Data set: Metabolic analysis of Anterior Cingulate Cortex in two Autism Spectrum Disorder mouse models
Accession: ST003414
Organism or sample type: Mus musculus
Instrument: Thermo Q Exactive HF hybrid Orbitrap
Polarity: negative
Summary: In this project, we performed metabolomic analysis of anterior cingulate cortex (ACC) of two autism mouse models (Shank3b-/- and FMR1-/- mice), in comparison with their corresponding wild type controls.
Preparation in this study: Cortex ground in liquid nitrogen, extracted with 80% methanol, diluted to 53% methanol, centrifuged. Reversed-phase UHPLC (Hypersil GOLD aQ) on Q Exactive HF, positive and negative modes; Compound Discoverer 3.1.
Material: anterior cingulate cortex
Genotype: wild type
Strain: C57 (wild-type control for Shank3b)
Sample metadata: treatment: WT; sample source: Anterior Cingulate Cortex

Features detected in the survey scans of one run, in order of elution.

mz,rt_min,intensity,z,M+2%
116.9514,5.94,1.9e5,-,-
235.9122,5.94,1.6e5,-,-
234.9149,5.94,1.0e5,-,-
115.9431,5.94,9.9e4,-,-
235.0392,5.96,1.7e5,-,-
234.9091,5.99,1.5e5,-,-
326.1114,5.99,1.3e5,-,-
134.0477,6.00,2.7e5,-,-
234.9116,6.02,1.7e5,-,-
236.0430,6.02,2.2e5,-,-
116.9317,6.02,2.0e5,-,-
116.9065,6.03,1.9e5,-,-
116.9510,6.04,1.8e5,-,-
121.0300,6.05,7.4e5,-,-
234.9148,6.05,1.2e5,-,-
116.9067,6.06,1.9e5,-,-
100.9340,6.07,4.5e5,-,-
116.9311,6.07,2.3e5,-,-
236.0375,6.08,2.7e5,-,-
235.9134,6.08,1.3e5,-,-
115.8982,6.09,1.1e5,-,-
116.9057,6.10,1.9e5,-,-
235.9052,6.12,1.9e5,-,-
235.9086,6.13,2.8e5,-,-
116.0510,6.13,3.5e5,-,-
380.0431,6.14,2.0e5,-,-
116.9524,6.14,1.9e5,-,-
115.9443,6.14,1.1e5,-,-
100.9263,6.15,3.7e5,-,-
142.0667,6.15,1.6e5,-,-
379.0454,6.15,1.0e5,-,-
234.9893,6.16,1.4e5,-,-
101.0612,6.17,5.9e5,-,-
203.0236,6.19,1.1e5,-,-
115.9428,6.20,1.1e5,-,-
160.9392,6.21,2.1e5,-,-
116.9056,6.22,2.1e5,-,-
115.8986,6.22,1.2e5,-,-
116.9065,6.23,2.0e5,-,-
157.0875,6.24,2.9e5,-,-
317.0920,6.25,1.2e5,-,-
236.0366,6.25,2.5e5,-,-
235.9062,6.25,2.4e5,-,-
116.9052,6.25,1.8e5,-,-
234.9088,6.25,1.5e5,-,-
116.9508,6.26,2.0e5,-,-
137.0249,6.27,9.5e4,-,-
235.0445,6.28,1.4e5,-,-
116.9523,6.29,1.9e5,-,-
115.9443,6.29,1.2e5,-,-
160.9392,6.30,2.0e5,-,-
115.9230,6.30,1.2e5,-,-
235.9057,6.30,2.2e5,-,-
236.0370,6.30,2.2e5,-,-
116.9054,6.30,2.0e5,-,-
116.9508,6.30,1.7e5,-,-
234.9886,6.30,1.3e5,-,-
234.9083,6.30,1.3e5,-,-
115.9427,6.30,9.5e4,-,-
116.9518,6.31,2.0e5,-,-
235.0412,6.31,1.6e5,-,-
115.9438,6.31,1.2e5,-,-
232.9760,6.32,4.1e5,-,-
116.9239,6.32,9.4e4,-,-
235.0439,6.33,1.5e5,-,-
234.9143,6.33,1.3e5,-,-
100.9340,6.35,5.6e5,-,-
236.0421,6.36,2.5e5,-,-
236.0364,6.38,2.3e5,-,-
235.9062,6.38,2.3e5,-,-
116.9051,6.38,1.7e5,-,-
234.9873,6.38,1.3e5,-,-
116.9059,6.39,2.0e5,-,-
234.9107,6.39,1.6e5,-,-
235.0377,6.40,1.2e5,-,-
116.9521,6.42,1.8e5,-,-
115.9443,6.42,1.2e5,-,-
235.9127,6.45,1.6e5,-,-
116.9074,6.45,1.3e5,-,-
116.9507,6.46,1.5e5,-,-
100.9340,6.46,5.7e5,-,-
116.9310,6.46,2.1e5,-,-
115.9232,6.46,1.5e5,-,-
234.9898,6.47,1.2e5,-,-
160.9392,6.49,2.0e5,-,-
116.9514,6.52,2.0e5,-,-
186.1140,6.52,6.7e5,1,-
235.9051,6.53,1.8e5,-,-
234.9077,6.53,1.1e5,-,-
116.9529,6.55,1.7e5,-,-
236.0436,6.55,1.6e5,-,-
121.0299,6.56,8.2e5,-,-
115.8982,6.56,1.3e5,1,-
236.0367,6.58,2.2e5,-,-
115.9429,6.63,1.3e5,-,-
116.9510,6.64,1.8e5,-,-
235.9116,6.66,2.0e5,-,-
234.9144,6.66,1.2e5,-,-
101.0612,6.66,6.2e5,-,-
100.9340,6.67,5.8e5,-,-
236.0431,6.67,1.5e5,-,-
116.9529,6.67,1.2e5,-,-
236.0398,6.68,2.5e5,-,-
260.1872,6.68,1.2e5,-,-
116.9068,6.72,1.8e5,-,-
116.9328,6.72,1.7e5,-,-
115.9233,6.72,1.4e5,-,-
235.9054,6.74,2.0e5,-,-
115.9232,6.76,1.3e5,-,-
236.0367,6.77,2.0e5,-,-
235.0385,6.77,1.2e5,-,-
235.9088,6.77,2.4e5,-,-
234.9118,6.77,1.5e5,-,-
234.9082,6.78,1.3e5,-,-
171.0127,6.78,3.1e5,1,-
116.9512,6.80,1.9e5,1,-
115.9431,6.80,1.4e5,-,-
236.0399,6.80,2.4e5,-,-
235.0416,6.80,1.4e5,-,-
115.9445,6.81,1.3e5,-,-
116.9059,6.82,1.8e5,-,-
115.8983,6.82,1.4e5,-,-
234.9873,6.82,1.2e5,-,-
235.0446,6.83,1.2e5,-,-
826.2695,6.83,1.0e5,-,-
236.0368,6.85,2.1e5,-,-
235.0385,6.85,1.3e5,-,-
116.9070,6.86,1.7e5,-,-
236.0425,6.86,2.1e5,-,-
116.9527,6.86,1.7e5,-,-
234.9149,6.88,1.1e5,-,-
115.9431,6.89,1.4e5,-,-
236.0405,6.91,2.3e5,-,-
235.0421,6.91,1.4e5,-,-
235.9130,6.92,1.1e5,-,-
134.0477,6.94,1.3e5,-,-
234.9622,6.95,9.6e4,-,-
129.0562,6.96,6.0e5,-,-
174.9345,6.96,2.7e5,-,-
116.9066,6.97,1.8e5,-,-
399.2370,6.99,1.1e5,-,-
100.9340,7.00,6.6e5,-,-
116.9524,7.00,1.8e5,-,-
115.9443,7.00,1.5e5,-,-
115.8991,7.02,1.5e5,-,-
236.0435,7.06,1.5e5,-,-
115.9441,7.07,1.4e5,-,-
234.9152,7.07,9.3e4,-,-
235.9058,7.08,1.9e5,-,-
234.9899,7.08,1.1e5,-,-
116.9055,7.08,1.7e5,-,-
116.9511,7.10,1.8e5,-,-
784.1529,7.11,5.1e5,1,13
236.0381,7.11,2.2e5,-,-
160.9392,7.11,2.1e5,-,-
115.9431,7.11,1.5e5,1,-
235.0405,7.11,1.4e5,-,-
391.5725,7.11,9.8e4,2,-
235.9132,7.11,1.0e5,-,-
159.1033,7.12,2.7e5,1,-
101.0612,7.12,6.5e5,-,-
234.9084,7.13,1.1e5,-,-
235.9096,7.15,2.1e5,-,-
115.8979,7.15,1.4e5,-,-
234.9120,7.15,1.3e5,-,-
235.0444,7.15,1.1e5,-,-
236.0398,7.17,2.2e5,-,-
201.1139,7.18,1.6e5,1,-
116.9521,7.19,1.8e5,-,-
115.9439,7.19,1.5e5,-,-
235.9129,7.20,1.2e5,-,-
100.9341,7.21,6.3e5,-,-
236.0434,7.22,1.6e5,-,-
234.9819,7.22,1.3e5,-,-
116.9057,7.22,1.8e5,-,-
234.9116,7.22,1.3e5,-,-
116.9528,7.27,1.5e5,-,-
116.9074,7.27,1.3e5,-,-
234.9148,7.27,9.9e4,-,-
236.0389,7.28,2.2e5,-,-
116.9513,7.29,1.8e5,1,-
235.0406,7.29,1.4e5,-,-
235.9124,7.31,1.6e5,-,-
115.8998,7.31,1.1e5,-,-
115.9442,7.32,1.6e5,-,-
100.9340,7.33,6.7e5,-,-
160.9392,7.34,1.8e5,-,-
116.9526,7.35,1.7e5,-,-
235.9853,7.35,1.6e5,-,-
235.9882,7.36,1.9e5,-,-
235.9087,7.37,2.1e5,-,-
236.0437,7.37,1.3e5,-,-
235.9058,7.38,1.8e5,-,-
135.0457,7.39,3.5e5,-,-
236.0432,7.39,1.5e5,-,-
116.9530,7.39,1.1e5,-,-
236.0401,7.41,2.2e5,-,-
234.9900,7.41,9.8e4,-,-
115.9433,7.42,1.6e5,-,-
116.9068,7.45,1.7e5,-,-
